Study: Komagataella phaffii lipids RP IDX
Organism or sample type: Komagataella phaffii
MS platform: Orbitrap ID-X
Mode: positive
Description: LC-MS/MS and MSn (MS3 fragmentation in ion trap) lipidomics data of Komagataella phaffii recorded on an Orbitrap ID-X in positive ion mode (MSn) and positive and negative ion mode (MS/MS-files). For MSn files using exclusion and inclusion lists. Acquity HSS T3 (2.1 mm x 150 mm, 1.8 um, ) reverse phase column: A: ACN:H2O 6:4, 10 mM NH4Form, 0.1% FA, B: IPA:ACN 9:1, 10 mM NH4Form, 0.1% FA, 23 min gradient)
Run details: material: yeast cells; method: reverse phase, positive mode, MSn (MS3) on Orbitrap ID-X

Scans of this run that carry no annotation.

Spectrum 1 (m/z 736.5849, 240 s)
<pre>
95.061:98
107.031:64
109.008:45
115.070:48
117.040:28
131.136:29
146.903:32
162.987:29
185.089:58
191.124:44
198.867:41
209.161:100
225.907:27
226.242:87
244.943:47
321.268:30
333.363:21
350.892:29
389.953:63
464.030:23
552.786:53
598.930:28
</pre>

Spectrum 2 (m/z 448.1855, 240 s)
<pre>
70.980:2
73.088:12
121.072:2
171.042:17
225.797:2
260.955:4
284.936:23
285.320:4
286.105:5
302.929:5
355.108:100
355.673:2
370.884:28
371.205:36
371.684:6
385.204:3
429.968:2
448.186:19
</pre>

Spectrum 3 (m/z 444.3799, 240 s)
<pre>
71.040:13
89.007:18
111.102:9
129.002:25
154.937:9
165.214:12
173.137:9
177.121:8
209.049:24
233.188:22
253.022:11
269.317:7
281.264:8
288.191:14
315.135:100
315.725:19
376.691:9
409.186:12
426.957:21
427.351:53
428.001:14
428.431:7
</pre>

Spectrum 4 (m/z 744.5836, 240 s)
<pre>
85.088:32
89.002:50
117.130:16
133.147:100
171.214:7
203.243:7
211.149:10
223.019:8
225.278:7
268.942:9
273.729:7
313.376:17
322.706:6
357.300:22
358.920:20
392.862:12
548.924:11
575.321:9
608.795:7
727.672:24
728.593:13
728.896:9
</pre>

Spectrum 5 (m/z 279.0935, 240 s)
<pre>
58.947:6
113.083:12
147.043:8
148.936:48
166.990:10
195.065:67
205.064:26
218.913:18
220.177:13
221.223:7
223.051:100
233.078:10
238.921:5
251.071:69
</pre>

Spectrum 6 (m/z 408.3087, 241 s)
<pre>
81.035:32
89.098:7
93.993:12
107.984:3
133.122:4
136.018:4
150.052:7
164.099:8
178.094:10
179.073:3
192.125:7
195.124:6
206.150:14
220.142:6
221.169:71
222.114:5
248.158:9
250.164:100
266.217:33
362.341:10
391.397:17
406.310:10
</pre>

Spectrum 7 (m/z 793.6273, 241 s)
<pre>
94.058:4
150.112:4
164.045:2
178.143:5
192.142:3
206.102:8
220.171:11
221.159:98
222.180:6
248.173:5
249.133:4
250.169:100
250.726:3
266.179:36
362.356:24
406.269:14
408.354:24
</pre>

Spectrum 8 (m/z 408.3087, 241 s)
<pre>
192.163:2
206.138:3
220.209:12
220.763:3
221.207:92
222.133:15
248.149:14
249.156:22
250.158:100
250.740:6
266.182:84
267.115:4
294.160:5
334.327:6
362.309:65
363.040:2
391.391:60
</pre>

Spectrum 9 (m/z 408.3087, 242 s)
<pre>
81.018:30
89.059:2
94.026:5
136.073:3
150.089:4
164.104:5
178.120:5
192.135:5
195.122:6
206.151:8
220.167:7
221.175:100
222.182:5
248.162:5
249.169:2
250.177:89
266.172:33
362.303:13
391.341:19
406.292:10
</pre>

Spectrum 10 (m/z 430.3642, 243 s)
<pre>
80.990:16
83.114:8
91.017:39
96.921:11
106.903:5
109.095:7
115.022:7
133.013:10
158.975:53
161.209:6
161.935:6
163.067:19
173.185:34
174.186:8
191.129:8
191.981:5
192.993:9
198.037:8
209.114:16
226.964:100
271.941:14
389.048:6
</pre>

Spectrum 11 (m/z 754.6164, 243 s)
<pre>
369.309:100
370.653:23
385.310:19
480.266:10
503.077:11
531.244:24
542.983:12
551.230:16
554.961:14
585.190:12
605.104:11
613.530:15
614.144:16
618.891:16
619.395:12
628.223:11
634.646:10
662.389:12
687.086:27
706.032:13
736.421:31
737.455:51
</pre>

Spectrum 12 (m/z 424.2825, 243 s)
<pre>
89.114:3
97.074:28
194.043:2
222.109:12
236.809:5
237.173:100
239.127:5
265.097:2
266.118:37
422.309:15
</pre>

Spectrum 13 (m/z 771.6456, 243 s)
<pre>
226.055:4
228.260:37
243.274:6
244.052:73
244.750:6
385.061:3
386.169:23
401.686:4
402.319:36
436.699:4
453.508:5
487.311:100
487.718:8
488.540:4
595.397:11
612.509:10
629.575:11
635.514:5
703.102:5
735.291:4
737.691:10
753.641:50
</pre>

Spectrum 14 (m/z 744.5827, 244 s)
<pre>
89.000:73
97.117:25
112.998:12
133.065:96
153.195:13
177.032:30
183.093:26
194.921:12
264.914:13
283.117:15
313.330:13
322.759:16
325.215:22
353.016:13
357.369:26
359.777:26
395.182:17
408.342:15
492.802:43
503.337:18
603.339:19
727.617:100
</pre>

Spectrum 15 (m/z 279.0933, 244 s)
<pre>
87.054:1
108.956:1
129.849:1
135.072:1
145.046:1
149.164:14
156.885:1
194.944:6
200.926:1
218.863:2
219.163:10
219.816:1
223.072:6
251.235:7
261.194:1
279.097:100
</pre>

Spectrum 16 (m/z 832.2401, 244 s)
<pre>
250.818:5
267.057:18
281.003:17
340.998:5
354.978:100
355.288:13
401.431:4
415.036:8
447.119:4
503.368:13
638.761:4
673.763:5
683.263:5
695.739:7
696.060:12
767.795:4
773.924:4
784.736:4
785.934:7
815.002:5
815.615:24
816.329:5
</pre>

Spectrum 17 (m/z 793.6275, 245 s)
<pre>
94.112:9
132.992:4
137.153:3
149.920:7
163.929:6
221.158:82
248.047:4
249.144:16
250.176:100
266.165:33
278.294:6
300.015:4
317.682:3
362.261:19
385.981:2
403.221:3
406.204:9
406.674:15
408.413:6
467.139:3
611.538:5
706.059:4
</pre>

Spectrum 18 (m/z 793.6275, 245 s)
<pre>
147.097:9
147.104:14
147.111:17
147.118:10
147.132:6
152.828:7
165.062:7
220.167:8
221.174:100
242.263:8
249.205:14
250.177:66
266.172:33
317.031:7
324.053:9
362.303:23
394.192:8
406.291:12
408.308:29
477.723:8
498.012:12
636.131:8
</pre>

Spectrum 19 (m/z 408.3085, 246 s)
<pre>
80.986:44
89.039:4
93.967:12
108.138:5
150.004:10
164.014:9
178.182:12
192.188:6
195.144:10
206.144:19
220.054:4
221.194:79
248.075:12
248.920:5
249.262:11
250.107:100
266.138:35
278.209:16
362.355:15
391.102:5
391.457:11
406.346:13
</pre>

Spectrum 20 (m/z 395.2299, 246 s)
<pre>
125.001:100
128.030:12
128.953:7
133.844:11
163.111:23
185.109:16
190.826:10
191.152:14
199.088:21
377.275:12
378.361:60
</pre>

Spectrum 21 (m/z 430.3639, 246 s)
<pre>
86.946:5
90.878:19
98.079:6
119.006:8
125.879:8
140.152:5
158.863:9
173.171:7
212.967:7
226.201:11
226.910:100
227.276:10
267.862:6
311.279:5
316.753:18
340.742:15
369.035:7
384.472:6
387.724:5
410.243:12
412.036:10
413.249:17
</pre>

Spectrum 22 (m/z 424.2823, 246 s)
<pre>
88.954:7
96.933:42
133.054:3
152.946:4
202.890:3
220.888:4
221.971:18
237.115:100
238.913:16
250.128:10
254.228:3
264.919:8
265.271:24
282.075:3
288.893:25
294.307:12
338.362:2
356.882:4
382.050:2
389.458:3
407.328:18
422.305:10
</pre>

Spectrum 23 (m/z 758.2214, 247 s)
<pre>
248.911:6
265.121:9
281.072:100
281.767:4
327.093:4
341.165:18
355.090:5
369.158:6
415.035:12
429.123:23
502.221:7
503.201:39
618.397:5
621.918:11
634.536:6
641.458:4
687.327:6
689.623:7
690.131:5
702.142:7
740.299:4
749.999:9
</pre>

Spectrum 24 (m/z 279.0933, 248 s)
<pre>
73.003:9
87.055:21
115.868:10
123.038:7
149.000:60
167.025:26
195.132:29
195.898:10
201.011:30
205.089:10
218.949:59
219.274:4
222.996:100
232.985:9
251.037:85
256.040:7
261.177:23
</pre>

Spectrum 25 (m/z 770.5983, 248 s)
<pre>
90.933:19
95.082:100
97.092:33
107.003:25
108.976:46
121.019:31
133.112:21
145.113:25
148.946:26
160.025:19
173.108:36
175.991:20
183.984:21
209.060:62
227.016:51
228.157:44
244.035:20
256.313:21
342.361:21
636.525:33
656.810:20
699.402:18
</pre>

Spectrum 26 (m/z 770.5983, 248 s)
<pre>
227.121:32
228.228:30
244.122:44
272.257:32
359.995:10
384.179:11
386.322:18
546.396:10
594.429:10
612.488:37
630.423:12
630.726:15
635.854:16
654.263:13
655.321:20
703.775:25
725.900:15
737.525:51
753.455:100
753.862:12
754.252:13
754.599:42
</pre>

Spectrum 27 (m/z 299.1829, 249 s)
<pre>
86.875:53
95.031:54
99.007:37
119.070:67
139.148:76
152.079:56
208.793:45
222.049:54
230.914:100
282.863:29
</pre>

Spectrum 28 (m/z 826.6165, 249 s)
<pre>
135.926:8
171.070:16
184.010:7
220.139:12
221.157:58
248.080:7
249.087:5
250.076:84
266.155:6
290.047:7
294.198:12
374.111:9
408.279:7
418.975:5
441.098:7
441.423:100
554.961:9
600.093:10
</pre>

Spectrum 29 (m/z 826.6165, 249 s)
<pre>
250.158:6
311.229:6
362.343:16
407.994:8
408.420:100
441.271:36
486.813:5
493.289:7
525.980:5
553.986:5
622.514:8
622.860:16
690.116:12
690.818:24
694.829:6
752.506:6
758.109:12
758.779:13
759.330:7
780.713:12
803.311:7
808.976:7
</pre>

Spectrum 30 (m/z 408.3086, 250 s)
<pre>
80.982:41
94.119:19
108.037:5
122.074:3
136.141:7
150.037:7
164.174:12
165.155:2
178.157:16
192.148:9
195.090:4
206.169:16
220.193:9
221.123:73
222.101:3
248.134:7
249.043:8
250.188:100
266.136:27
278.248:4
362.341:11
391.314:3
</pre>

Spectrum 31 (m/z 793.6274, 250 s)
<pre>
93.996:7
108.002:3
136.039:5
150.053:10
164.025:8
178.084:4
192.202:7
206.162:15
220.110:14
221.166:94
222.248:6
248.050:5
249.147:11
250.178:100
266.148:30
294.081:3
362.301:16
408.402:5
</pre>

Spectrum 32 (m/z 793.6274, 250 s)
<pre>
249.125:3
250.167:12
266.139:9
294.156:3
362.354:14
408.223:100
408.652:7
409.108:4
</pre>

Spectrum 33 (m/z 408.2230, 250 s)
<pre>
67.002:3
81.027:100
94.069:76
95.034:13
108.020:16
109.147:4
123.004:5
135.974:12
137.135:11
150.184:12
164.171:19
178.028:34
180.233:2
192.230:20
206.224:20
220.185:4
248.124:7
250.166:69
266.136:13
</pre>

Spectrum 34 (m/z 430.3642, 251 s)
<pre>
68.967:6
70.962:6
80.945:11
83.098:6
90.938:21
96.127:6
105.099:6
109.010:9
111.024:11
127.129:6
129.029:7
131.039:5
133.076:11
142.162:8
158.859:27
163.074:7
198.113:7
226.178:20
227.004:100
228.091:16
234.144:11
243.087:11
</pre>

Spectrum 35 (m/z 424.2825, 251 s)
<pre>
89.092:3
96.964:34
109.914:3
133.047:4
166.045:3
194.091:3
195.080:2
222.121:15
237.197:100
237.805:5
239.205:6
265.225:5
266.199:31
282.215:2
407.368:3
</pre>

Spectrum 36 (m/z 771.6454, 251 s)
<pre>
93.080:33
97.117:70
107.086:38
109.146:60
111.103:35
131.118:25
133.120:25
135.107:22
147.087:33
149.140:29
163.122:93
173.165:73
175.169:100
181.167:58
191.133:21
193.161:56
209.190:49
211.129:28
226.118:20
227.137:20
228.198:96
245.125:19
</pre>

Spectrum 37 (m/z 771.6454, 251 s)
<pre>
226.193:4
227.094:13
227.817:2
228.220:36
244.065:100
271.980:3
340.279:3
383.172:2
384.098:3
385.054:7
386.194:22
594.557:2
595.526:3
612.400:4
613.446:2
735.577:3
737.613:5
753.513:4
754.774:4
</pre>

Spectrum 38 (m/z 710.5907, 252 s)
<pre>
90.997:3
104.967:3
113.863:2
206.052:3
221.142:12
227.210:3
250.104:14
266.222:10
325.273:100
438.820:5
490.129:6
</pre>

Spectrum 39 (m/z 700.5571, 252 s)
<pre>
87.100:10
89.074:100
111.124:13
121.113:9
133.039:83
161.168:17
177.143:47
225.175:33
265.239:12
269.157:16
313.187:28
357.266:64
428.942:14
459.287:45
541.296:14
547.046:15
564.766:10
595.420:15
639.599:13
683.287:14
683.626:67
698.479:16
</pre>

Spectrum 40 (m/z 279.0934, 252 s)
<pre>
90.991:5
129.026:3
135.977:4
143.074:4
148.931:57
173.060:14
177.996:7
195.013:16
201.204:8
218.997:54
223.042:71
233.180:5
233.882:4
236.893:11
250.094:3
250.997:100
</pre>

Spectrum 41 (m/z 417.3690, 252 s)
<pre>
67.020:14
69.050:30
80.934:83
83.007:68
85.109:16
90.910:13
92.997:22
97.056:47
119.066:18
135.041:25
147.125:19
148.948:20
162.996:100
173.098:88
174.904:20
181.116:28
186.938:15
198.934:21
209.011:19
211.263:23
228.185:99
229.151:19
</pre>

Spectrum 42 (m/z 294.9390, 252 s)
<pre>
91.004:100
97.004:9
106.081:8
133.044:8
135.891:11
137.126:9
152.875:10
158.946:9
171.121:33
172.081:15
178.211:17
198.918:7
206.113:13
249.179:26
267.311:6
</pre>

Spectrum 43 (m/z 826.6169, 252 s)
<pre>
249.224:3
266.022:6
311.279:4
362.284:23
408.345:100
408.952:8
441.513:15
554.955:5
640.472:4
644.068:3
690.765:5
699.048:4
722.618:3
723.524:21
724.944:4
737.845:4
742.711:4
758.110:5
758.817:13
780.272:4
792.959:4
794.467:4
</pre>

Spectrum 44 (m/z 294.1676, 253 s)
<pre>
88.919:5
111.044:5
118.868:4
123.113:6
129.036:2
139.863:3
150.072:4
154.931:3
171.069:100
174.022:3
216.896:2
234.075:3
248.172:64
266.102:17
266.713:6
276.094:4
</pre>

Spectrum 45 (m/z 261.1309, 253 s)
<pre>
56.970:61
69.982:19
88.885:27
135.958:99
141.873:100
147.114:34
160.995:21
163.096:48
174.165:51
178.937:48
201.202:29
243.898:29
</pre>

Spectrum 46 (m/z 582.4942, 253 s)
<pre>
89.018:46
90.930:14
117.137:18
131.072:26
132.968:21
147.001:14
174.933:16
222.858:11
226.869:18
242.929:58
315.286:100
315.666:4
321.969:14
330.806:25
346.736:16
378.911:10
403.070:15
417.232:11
421.240:16
455.416:19
565.245:13
</pre>

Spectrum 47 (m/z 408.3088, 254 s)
<pre>
81.048:39
94.007:13
108.084:4
122.078:4
135.998:6
137.052:2
150.085:6
164.030:10
178.176:8
192.095:9
206.117:16
220.264:7
221.171:73
222.163:4
248.182:6
249.165:3
250.168:100
250.751:4
266.137:21
294.144:3
362.419:11
</pre>

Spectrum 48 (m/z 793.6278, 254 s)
<pre>
94.033:4
150.149:4
164.158:4
178.119:4
192.149:4
206.134:8
220.112:11
221.173:100
222.168:8
248.172:6
249.161:7
250.179:81
250.888:2
266.086:30
294.170:5
362.279:19
408.354:8
</pre>

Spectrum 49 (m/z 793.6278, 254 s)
<pre>
249.166:3
250.190:13
266.201:9
294.242:2
362.336:17
407.806:11
408.350:100
</pre>

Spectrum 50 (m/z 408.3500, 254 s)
<pre>
80.928:100
94.065:82
94.972:6
108.138:13
122.155:8
122.989:3
136.141:18
137.028:4
150.100:33
164.078:25
178.117:41
179.165:4
192.125:8
206.045:26
207.185:2
248.065:6
250.150:62
266.040:2
</pre>

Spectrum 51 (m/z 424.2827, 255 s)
<pre>
96.984:28
110.013:3
222.022:14
237.108:100
237.736:5
239.161:5
265.031:5
266.120:28
310.213:5
</pre>

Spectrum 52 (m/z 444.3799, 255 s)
<pre>
83.055:4
85.034:5
89.055:25
129.088:9
133.007:11
164.985:18
177.184:20
199.165:7
208.950:7
240.868:8
254.979:6
269.043:42
277.155:13
303.353:7
308.161:9
315.208:40
321.018:11
324.907:9
327.380:4
382.331:7
427.385:100
</pre>

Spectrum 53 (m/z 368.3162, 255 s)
<pre>
67.012:7
81.028:24
83.074:8
97.107:10
99.002:100
118.944:4
123.105:19
138.819:4
147.061:3
155.002:3
165.104:3
175.147:29
185.062:3
192.915:8
228.192:30
228.791:3
321.122:4
323.282:4
325.929:3
326.401:4
327.152:3
350.144:3
</pre>

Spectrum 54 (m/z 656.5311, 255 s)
<pre>
105.109:16
117.111:27
133.038:73
162.987:8
176.926:23
221.968:7
227.819:11
269.140:23
270.122:13
288.814:8
316.848:13
327.139:10
358.061:10
367.079:7
415.263:50
440.528:6
452.901:10
475.680:9
593.558:9
639.591:100
</pre>

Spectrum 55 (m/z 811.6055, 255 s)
<pre>
184.067:100
199.175:18
222.795:4
227.155:27
238.268:4
239.074:11
240.289:4
265.894:5
269.268:6
300.828:5
312.804:7
336.838:4
347.043:4
381.822:8
397.056:5
418.654:10
520.424:6
608.036:5
766.480:16
776.208:7
778.632:8
794.564:7
</pre>

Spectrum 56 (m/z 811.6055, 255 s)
<pre>
227.203:4
381.077:3
427.201:10
645.600:3
676.381:3
676.763:9
686.501:4
700.512:3
728.648:4
744.785:7
745.164:3
752.472:2
754.623:3
766.122:5
767.009:3
776.430:5
777.220:2
778.527:46
793.660:5
794.239:6
794.557:100
795.310:4
</pre>

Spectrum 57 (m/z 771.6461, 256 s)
<pre>
93.074:28
95.109:91
97.114:59
107.061:43
109.133:52
111.099:35
121.131:40
131.086:25
133.066:25
147.110:26
149.165:23
163.140:92
173.163:69
175.109:100
181.147:51
193.183:58
209.159:48
211.196:23
226.154:19
227.202:17
228.246:73
245.130:20
</pre>

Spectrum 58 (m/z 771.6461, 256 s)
<pre>
226.204:7
227.199:12
228.165:41
243.242:2
244.198:100
244.820:2
368.233:2
384.359:2
384.920:4
386.207:16
402.426:4
595.609:2
612.546:3
703.945:2
737.768:2
753.525:3
</pre>

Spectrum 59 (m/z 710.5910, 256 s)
<pre>
221.222:11
250.175:14
265.990:3
325.276:100
</pre>

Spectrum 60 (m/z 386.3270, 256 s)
<pre>
66.992:26
69.009:28
79.107:19
81.080:96
83.066:57
93.065:35
95.122:100
97.088:69
107.110:50
111.072:24
121.104:33
123.056:16
130.998:34
135.071:16
149.058:19
163.134:55
173.161:59
175.160:39
181.146:15
193.071:27
209.114:18
228.144:21
</pre>
